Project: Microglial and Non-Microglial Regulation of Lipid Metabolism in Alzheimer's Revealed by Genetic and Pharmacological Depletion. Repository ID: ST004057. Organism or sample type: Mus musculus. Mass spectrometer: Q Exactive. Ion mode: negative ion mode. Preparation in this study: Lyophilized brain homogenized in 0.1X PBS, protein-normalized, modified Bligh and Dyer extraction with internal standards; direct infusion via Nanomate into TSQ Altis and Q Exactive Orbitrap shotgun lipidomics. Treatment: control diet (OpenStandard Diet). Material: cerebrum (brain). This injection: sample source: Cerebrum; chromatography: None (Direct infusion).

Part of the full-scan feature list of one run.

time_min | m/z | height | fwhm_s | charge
3.87 | 977.930 | 7.3e3 | 9 | -
3.87 | 992.416 | 6.1e3 | 6 | -
3.88 | 700.936 | 6.6e3 | 4 | -
3.89 | 893.443 | 7.7e3 | 8 | -
3.90 | 814.558 | 8.4e3 | 3 | -
3.90 | 556.302 | 6.4e3 | 4 | -
3.91 | 824.957 | 9.6e3 | 9 | -
3.91 | 820.510 | 7.8e3 | 7 | -
3.91 | 727.507 | 7.6e3 | 8 | -
3.92 | 640.946 | 1.9e4 | 6 | -
3.92 | 820.947 | 1.3e4 | 8 | -
3.92 | 813.538 | 8.7e3 | 5 | -
3.92 | 556.315 | 8.4e3 | 8 | -
3.92 | 832.604 | 7.1e3 | 10 | -
3.92 | 566.236 | 6.4e3 | 8 | -
3.93 | 787.851 | 5.6e3 | 6 | -
3.95 | 626.443 | 8.4e3 | 8 | -
3.96 | 761.993 | 7.9e3 | 10 | -
3.96 | 704.958 | 5.5e3 | 6 | -
3.97 | 582.276 | 7.7e3 | 7 | -
3.97 | 574.378 | 6.7e3 | 3 | -
3.97 | 558.331 | 5.9e3 | 7 | -
3.98 | 670.956 | 1.7e4 | 9 | -
3.99 | 740.940 | 2.0e4 | 7 | -
3.99 | 688.947 | 1.6e4 | 8 | -
3.99 | 788.941 | 1.4e4 | 11 | -
3.99 | 888.933 | 1.4e4 | 8 | -
